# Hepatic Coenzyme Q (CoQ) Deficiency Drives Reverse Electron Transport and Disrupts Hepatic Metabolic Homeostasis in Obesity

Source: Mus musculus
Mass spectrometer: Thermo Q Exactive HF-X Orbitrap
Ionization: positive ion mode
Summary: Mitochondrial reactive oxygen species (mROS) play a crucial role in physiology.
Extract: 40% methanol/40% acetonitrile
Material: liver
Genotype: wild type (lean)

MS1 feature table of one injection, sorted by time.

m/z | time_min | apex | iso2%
278.908 | 5.75 | 2.8e4 | -
172.944 | 5.75 | 2.4e4 | -
345.988 | 5.75 | 2.1e4 | -
178.961 | 5.75 | 1.9e4 | -
420.332 | 5.75 | 1.8e4 | -
187.945 | 5.75 | 1.8e4 | -
202.922 | 5.78 | 1.1e5 | -
168.946 | 5.78 | 6.9e4 | -
310.904 | 5.78 | 6.8e4 | -
176.023 | 5.78 | 6.0e4 | -
362.929 | 5.78 | 5.6e4 | -
268.894 | 5.78 | 5.5e4 | -
326.936 | 5.78 | 5.3e4 | -
410.105 | 5.78 | 3.3e4 | -
280.926 | 5.78 | 2.9e4 | -
344.880 | 5.78 | 2.8e4 | -
444.932 | 5.78 | 2.7e4 | -
384.977 | 5.78 | 2.3e4 | -
214.112 | 5.78 | 2.2e4 | -
374.858 | 5.78 | 2.1e4 | -
426.883 | 5.78 | 2.1e4 | -
308.886 | 5.78 | 1.8e4 | -
450.949 | 5.78 | 1.7e4 | -
138.111 | 5.78 | 1.6e4 | -
245.161 | 5.80 | 1.8e5 | -
302.974 | 5.80 | 1.7e5 | 26
123.965 | 5.80 | 1.6e5 | -
244.932 | 5.80 | 1.4e5 | -
194.118 | 5.80 | 1.3e5 | -
204.940 | 5.80 | 1.3e5 | -
97.992 | 5.80 | 1.2e5 | -
200.997 | 5.80 | 1.2e5 | -
131.962 | 5.80 | 8.9e4 | -
185.022 | 5.80 | 8.7e4 | -
162.929 | 5.80 | 7.3e4 | -
237.912 | 5.80 | 6.5e4 | -
179.995 | 5.80 | 5.9e4 | -
96.958 | 5.80 | 5.5e4 | -
320.918 | 5.80 | 4.7e4 | -
378.960 | 5.80 | 4.6e4 | -
181.974 | 5.80 | 3.6e4 | -
223.009 | 5.80 | 3.2e4 | -
140.999 | 5.80 | 3.2e4 | -
386.890 | 5.80 | 3.1e4 | -
102.969 | 5.80 | 3.0e4 | -
140.033 | 5.80 | 2.5e4 | -
200.005 | 5.80 | 2.4e4 | -
250.949 | 5.80 | 2.2e4 | -
196.145 | 5.80 | 2.0e4 | -
222.967 | 5.80 | 2.0e4 | -
279.942 | 5.80 | 1.8e4 | -
267.089 | 5.82 | 2.2e5 | -
166.087 | 5.82 | 7.6e4 | -
130.087 | 5.82 | 7.2e4 | -
280.954 | 5.82 | 4.3e4 | -
176.128 | 5.82 | 3.0e4 | -
222.055 | 5.82 | 2.4e4 | -
162.009 | 5.84 | 1.9e5 | -
284.973 | 5.84 | 1.6e5 | -
360.959 | 5.84 | 1.4e5 | -
201.117 | 5.84 | 1.2e5 | -
228.080 | 5.84 | 1.1e5 | -
354.942 | 5.84 | 9.9e4 | -
236.945 | 5.84 | 8.2e4 | -
398.924 | 5.86 | 2.2e5 | -
222.046 | 5.86 | 1.7e5 | -
352.892 | 5.86 | 1.4e5 | -
284.060 | 5.86 | 1.4e5 | -
305.045 | 5.86 | 1.3e5 | -
195.994 | 5.86 | 8.5e4 | -
302.945 | 5.86 | 7.2e4 | -
280.106 | 5.86 | 3.9e4 | -
254.917 | 5.86 | 2.5e4 | -
142.123 | 5.86 | 2.0e4 | -
356.856 | 5.88 | 2.2e5 | -
552.810 | 5.88 | 1.6e5 | -
136.911 | 5.88 | 1.4e5 | -
179.983 | 5.88 | 9.4e4 | -
137.936 | 5.88 | 9.2e4 | -
136.968 | 5.88 | 8.6e4 | -
594.878 | 5.88 | 7.7e4 | -
276.908 | 5.88 | 7.6e4 | -
358.854 | 5.88 | 6.7e4 | -
312.902 | 5.88 | 6.4e4 | -
472.786 | 5.88 | 6.2e4 | -
572.887 | 5.88 | 6.2e4 | -
497.237 | 5.88 | 2.9e4 | -
314.898 | 5.88 | 2.6e4 | -
624.751 | 5.88 | 2.1e4 | -
806.807 | 5.90 | 1.7e5 | -
570.782 | 5.90 | 1.7e5 | -
434.868 | 5.90 | 1.6e5 | -
686.838 | 5.90 | 1.3e5 | -
453.210 | 5.90 | 1.3e5 | -
194.905 | 5.90 | 1.3e5 | -
650.787 | 5.90 | 1.2e5 | -
586.814 | 5.90 | 1.1e5 | -
488.836 | 5.90 | 9.9e4 | -
630.803 | 5.90 | 9.6e4 | -
808.805 | 5.90 | 8.3e4 | -
